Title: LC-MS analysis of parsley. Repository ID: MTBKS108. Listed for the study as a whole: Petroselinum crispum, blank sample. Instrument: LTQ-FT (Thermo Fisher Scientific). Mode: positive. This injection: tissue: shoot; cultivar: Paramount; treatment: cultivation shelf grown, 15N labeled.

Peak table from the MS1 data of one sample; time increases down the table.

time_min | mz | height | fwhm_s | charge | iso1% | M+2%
21.56 | 1120.6103 | 3.9e4 | 35 | - | - | -
21.56 | 1124.1129 | 3.6e4 | 37 | - | - | -
21.59 | 533.2230 | 1.2e5 | 31 | 2 | 50 | -
21.59 | 209.1020 | 1.1e5 | 22 | 1 | 8 | -
21.59 | 307.0788 | 7.8e4 | 28 | 1 | 14 | 11
21.59 | 441.1545 | 7.7e4 | 39 | - | - | -
21.59 | 614.3735 | 5.6e4 | 12 | - | - | -
21.59 | 964.8260 | 5.1e4 | 41 | - | - | -
21.59 | 562.9526 | 4.9e4 | 41 | - | - | -
21.59 | 962.2444 | 4.7e4 | 41 | - | - | -
21.59 | 517.7172 | 4.7e4 | 43 | - | - | -
21.59 | 519.2121 | 4.4e4 | 43 | - | - | -
21.59 | 967.4214 | 4.3e4 | 41 | - | - | -
21.59 | 614.7408 | 4.1e4 | 39 | - | - | -
21.59 | 959.6767 | 3.7e4 | 41 | - | - | -
21.59 | 644.7663 | 3.6e4 | 24 | - | - | -
21.59 | 516.9730 | 3.5e4 | 43 | - | - | -
21.59 | 808.3633 | 3.5e4 | 12 | - | - | -
21.62 | 540.2172 | 1.2e5 | 30 | 1 | 21 | -
21.62 | 247.0577 | 7.8e4 | 10 | 1 | 11 | 11
21.62 | 614.3629 | 6.1e4 | 6 | - | - | -
21.62 | 552.9284 | 5.1e4 | 8 | - | - | -
21.62 | 738.6619 | 4.4e4 | 24 | - | - | -
21.62 | 455.1525 | 4.3e4 | 35 | - | - | -
21.62 | 561.1957 | 3.9e4 | 41 | - | - | -
21.62 | 502.6637 | 3.5e4 | 10 | - | - | -
21.66 | 443.6523 | 6.0e4 | 31 | - | - | -
21.66 | 691.1532 | 5.1e4 | 16 | - | - | -
21.73 | 614.3423 | 5.7e4 | 12 | - | - | -
21.73 | 510.1773 | 4.7e4 | 32 | 2 | 57 | -
21.76 | 552.9016 | 4.7e4 | 12 | - | - | -
21.76 | 691.1249 | 4.3e4 | 17 | - | - | -
22.51 | 720.2402 | 3.4e4 | 96 | - | - | -
22.81 | 719.2366 | 1.2e5 | 100 | - | - | -
22.94 | 386.2018 | 4.5e4 | 79 | - | - | -
22.97 | 703.2624 | 3.4e4 | 83 | - | - | -
23.23 | 728.3179 | 4.2e4 | 12 | 1 | 27 | -
23.23 | 409.1103 | 3.5e4 | 14 | 1 | 14 | -
23.26 | 388.1811 | 5.5e4 | 12 | 1 | 18 | -
23.40 | 505.2487 | 8.4e4 | 12 | 1 | 21 | -
23.40 | 631.2204 | 3.7e4 | 18 | 1 | 24 | -
23.50 | 385.2195 | 9.3e4 | 17 | 1 | 17 | -
23.62 | 383.2038 | 4.3e4 | 13 | 1 | 13 | -
23.79 | 503.2459 | 1.2e5 | 12 | 1 | 18 | -
23.82 | 623.2751 | 3.6e4 | 12 | 1 | 33 | -
23.86 | 741.3010 | 1.2e5 | 10 | 1 | 29 | 7
23.86 | 388.1810 | 1.2e5 | 14 | 1 | 14 | -
23.86 | 409.1103 | 6.7e4 | 14 | 1 | 14 | 9
23.86 | 758.3281 | 6.1e4 | 12 | 1 | 32 | 7
23.86 | 779.2573 | 4.5e4 | 12 | 1 | 38 | 6
23.99 | 553.2252 | 1.2e5 | 16 | 1 | 25 | 5
24.06 | 421.1830 | 4.5e4 | 12 | 1 | 18 | -
24.09 | 523.2145 | 4.3e4 | 18 | 1 | 20 | -
24.49 | 273.0891 | 3.9e4 | 12 | - | - | -
24.63 | 473.2354 | 6.7e4 | 18 | 1 | 21 | -
24.86 | 649.2181 | 5.6e4 | 12 | 1 | 27 | -
25.01 | 614.3259 | 4.7e4 | 15 | - | - | -
25.01 | 552.8955 | 4.2e4 | 17 | - | - | -
25.01 | 473.2359 | 4.1e4 | 17 | - | - | -
25.01 | 517.2753 | 4.0e4 | 11 | 1 | 17 | -
25.05 | 1048.3785 | 1.2e5 | 11 | 2 | 68 | -
25.05 | 265.0918 | 1.1e5 | 11 | 1 | 11 | -
25.05 | 295.1024 | 1.1e5 | 11 | 1 | 14 | -
25.05 | 538.1723 | 1.0e5 | 13 | 2 | 41 | -
25.05 | 549.2390 | 9.1e4 | 11 | 1 | 23 | -
25.05 | 681.2815 | 7.7e4 | 11 | 1 | 30 | -
25.05 | 1074.3310 | 7.1e4 | 11 | 1 | 58 | 14
25.05 | 341.1442 | 7.0e4 | 13 | 1 | 12 | -
25.05 | 737.2713 | 6.5e4 | 10 | 1 | 35 | -
25.05 | 877.8058 | 6.0e4 | 11 | - | - | -
25.05 | 1038.4470 | 5.5e4 | 11 | 1 | 44 | 18
25.05 | 705.2399 | 5.2e4 | 17 | 1 | 28 | 26
25.05 | 813.3239 | 5.1e4 | 10 | 1 | 39 | -
25.05 | 614.3335 | 4.7e4 | 13 | - | - | -
25.05 | 1045.3776 | 4.6e4 | 13 | 1 | 35 | 37
25.05 | 427.1447 | 4.6e4 | 10 | - | - | -
25.05 | 1047.8752 | 4.2e4 | 11 | - | - | -
25.05 | 552.9024 | 4.1e4 | 13 | - | - | -
25.05 | 691.1234 | 4.0e4 | 13 | - | - | -
25.05 | 830.3510 | 3.7e4 | 11 | 1 | 41 | -
25.08 | 703.2632 | 1.1e5 | 15 | 1 | 29 | 7
25.08 | 734.1927 | 9.7e4 | 15 | 1 | 29 | 10
25.08 | 507.2203 | 4.4e4 | 17 | 1 | 22 | -
25.08 | 614.3146 | 4.1e4 | 17 | - | - | -
25.08 | 700.2550 | 3.9e4 | 15 | 2 | 70 | -
25.08 | 259.0813 | 3.8e4 | 13 | - | - | -
25.08 | 883.2498 | 3.5e4 | 21 | 1 | 35 | -
25.08 | 863.3298 | 3.4e4 | 10 | 2 | 73 | -
25.11 | 663.1979 | 4.9e4 | 13 | 1 | 27 | -
25.11 | 691.1146 | 3.8e4 | 17 | - | - | -
25.47 | 314.1443 | 3.5e4 | 27 | - | - | -
25.57 | 385.1386 | 3.5e4 | 14 | - | - | -
25.57 | 463.1573 | 3.4e4 | 12 | 1 | 22 | -
26.02 | 485.0935 | 3.5e4 | 14 | 1 | 17 | 10
26.18 | 542.1150 | 9.0e4 | 13 | - | - | -
26.18 | 614.3254 | 4.0e4 | 30 | - | - | -
26.24 | 314.1443 | 5.4e4 | 11 | 1 | 11 | -
26.34 | 614.3589 | 5.0e4 | 14 | - | - | -
26.34 | 720.2497 | 5.0e4 | 18 | 1 | 27 | -
26.34 | 552.9236 | 4.1e4 | 21 | - | - | -
26.34 | 382.2069 | 3.6e4 | 14 | 1 | 19 | -
26.34 | 471.6833 | 3.5e4 | 16 | - | - | -
26.37 | 472.1874 | 1.2e5 | 16 | 2 | 41 | -
26.37 | 582.7387 | 1.0e5 | 16 | - | - | -
26.37 | 445.2277 | 9.6e4 | 16 | 1 | 18 | -
26.37 | 361.1321 | 6.4e4 | 16 | 1 | 13 | -
26.37 | 416.1760 | 5.5e4 | 12 | - | - | -
26.37 | 568.2619 | 5.3e4 | 16 | 2 | 70 | -
26.37 | 575.2564 | 5.1e4 | 12 | 2 | 43 | -
26.37 | 321.0944 | 5.1e4 | 12 | - | - | -
26.37 | 464.2012 | 5.1e4 | 14 | 2 | 37 | -
26.37 | 385.1703 | 4.1e4 | 20 | 1 | 17 | -
26.37 | 223.1176 | 3.7e4 | 18 | - | - | -
26.41 | 614.3457 | 4.7e4 | 8 | - | - | -
26.41 | 691.1341 | 3.9e4 | 14 | - | - | -
26.41 | 314.1443 | 3.6e4 | 10 | - | - | -
26.48 | 552.8965 | 3.5e4 | 11 | - | - | -
26.57 | 328.1964 | 6.0e4 | 26 | - | - | -
26.57 | 300.1652 | 5.6e4 | 24 | 1 | 11 | -
26.62 | 614.3518 | 4.1e4 | 9 | - | - | -
26.68 | 477.1093 | 4.4e4 | 14 | 1 | 16 | -
26.68 | 545.1277 | 3.6e4 | 14 | - | - | -
26.68 | 691.1049 | 3.5e4 | 12 | - | - | -
26.71 | 514.0799 | 4.2e4 | 17 | - | - | -
26.74 | 351.0873 | 7.4e4 | 18 | 1 | 16 | -
26.74 | 223.1171 | 5.6e4 | 22 | - | - | -
26.77 | 471.6835 | 8.6e4 | 10 | - | - | -
26.77 | 614.3429 | 6.3e4 | 22 | - | - | -
26.77 | 750.2052 | 3.9e4 | 55 | - | - | -
26.80 | 679.3171 | 6.6e4 | 16 | 2 | 71 | -
26.80 | 552.9119 | 5.3e4 | 14 | - | - | -
26.80 | 691.1291 | 5.1e4 | 19 | - | - | -
26.80 | 562.9532 | 4.9e4 | 52 | - | - | -
26.80 | 519.2124 | 4.7e4 | 50 | - | - | -
26.80 | 1120.6093 | 4.1e4 | 24 | - | - | -
26.80 | 561.1955 | 4.0e4 | 22 | - | - | -
26.80 | 959.6746 | 3.9e4 | 52 | - | - | -
26.80 | 614.7417 | 3.7e4 | 55 | - | - | -
26.80 | 502.6479 | 3.5e4 | 16 | - | - | -
26.80 | 560.3204 | 3.5e4 | 54 | - | - | -
26.80 | 562.0728 | 3.4e4 | 54 | - | - | -
26.84 | 469.1859 | 1.2e5 | 22 | 1 | 15 | 13
26.84 | 223.1176 | 9.3e4 | 12 | - | - | -
26.84 | 720.2499 | 8.6e4 | 18 | 1 | 24 | 9
26.84 | 552.8912 | 5.3e4 | 12 | - | - | -
26.84 | 691.1113 | 5.1e4 | 8 | - | - | -
26.84 | 517.7167 | 4.9e4 | 52 | - | - | -
26.84 | 964.8267 | 4.9e4 | 54 | - | - | -
26.84 | 962.2438 | 4.6e4 | 54 | - | - | -
26.84 | 582.2450 | 4.4e4 | 16 | 1 | 16 | -
26.84 | 967.4233 | 4.2e4 | 54 | - | - | -
26.84 | 516.9720 | 4.0e4 | 52 | - | - | -
26.84 | 859.4193 | 3.6e4 | 12 | 3 | 137 | -
26.87 | 464.2012 | 9.5e4 | 16 | 2 | 38 | -
26.87 | 361.1322 | 9.0e4 | 20 | 2 | 35 | -
26.87 | 385.1704 | 8.7e4 | 18 | 1 | 19 | -
26.87 | 693.7935 | 7.7e4 | 14 | 2 | 102 | -
26.87 | 686.3112 | 7.3e4 | 14 | 2 | 56 | -
26.87 | 614.3347 | 6.3e4 | 23 | - | - | -
26.87 | 843.0970 | 4.1e4 | 55 | - | - | -
26.91 | 471.6838 | 8.4e4 | 8 | - | - | -
26.91 | 552.9055 | 5.5e4 | 22 | - | - | -
26.91 | 691.2961 | 5.4e4 | 20 | - | - | -
26.94 | 414.1968 | 3.7e4 | 16 | - | - | -
27.10 | 321.0944 | 1.0e5 | 17 | 1 | 12 | 7
27.10 | 328.1964 | 8.2e4 | 18 | 1 | 13 | -
27.10 | 305.1205 | 3.6e4 | 18 | - | - | -
27.13 | 300.1652 | 7.9e4 | 14 | - | - | -
27.13 | 603.2252 | 4.7e4 | 11 | 1 | 28 | -
27.13 | 449.2144 | 4.2e4 | 16 | 1 | 19 | -
27.19 | 351.0872 | 3.7e4 | 13 | 1 | 14 | -
27.28 | 239.0584 | 4.0e4 | 18 | - | - | -
27.31 | 495.1108 | 7.7e4 | 20 | 1 | 21 | 6
27.31 | 695.2055 | 3.6e4 | 15 | - | - | -
27.37 | 623.2305 | 5.5e4 | 23 | 1 | 30 | -
27.61 | 330.9983 | 3.6e4 | 18 | - | - | -
27.74 | 614.3092 | 3.6e4 | 12 | - | - | -
27.74 | 526.0978 | 3.6e4 | 25 | - | - | -
27.80 | 913.3476 | 5.4e4 | 13 | 2 | 86 | -
27.80 | 408.0712 | 4.0e4 | 23 | 1 | 42 | -
27.80 | 615.1712 | 3.9e4 | 47 | 1 | 25 | -
27.83 | 487.2020 | 1.3e5 | 13 | 1 | 21 | 6
27.83 | 619.2442 | 8.0e4 | 13 | 1 | 30 | -
27.83 | 736.2713 | 7.4e4 | 11 | 2 | 58 | -
27.83 | 559.1957 | 6.2e4 | 17 | 2 | 52 | -
27.83 | 527.1059 | 6.1e4 | 47 | 1 | 21 | 10
27.83 | 577.2702 | 5.3e4 | 15 | 1 | 28 | -
27.83 | 762.2239 | 5.3e4 | 19 | 1 | 41 | -
27.83 | 709.3128 | 4.5e4 | 13 | 1 | 31 | -
27.83 | 1116.3774 | 4.4e4 | 17 | 1 | 48 | 21
27.86 | 355.1598 | 8.2e4 | 17 | - | - | -
27.86 | 614.3281 | 4.8e4 | 13 | - | - | -
27.86 | 265.0917 | 4.3e4 | 11 | - | - | -
27.86 | 552.8971 | 4.1e4 | 9 | - | - | -
27.89 | 411.1132 | 1.3e5 | 13 | 1 | 21 | -
27.89 | 666.2813 | 6.5e4 | 15 | 1 | 26 | -
27.89 | 691.1101 | 4.1e4 | 19 | - | - | -
27.92 | 474.1816 | 1.0e5 | 13 | 1 | 22 | -
27.92 | 623.2309 | 5.0e4 | 13 | 1 | 26 | -
27.96 | 614.3196 | 4.1e4 | 26 | - | - | -
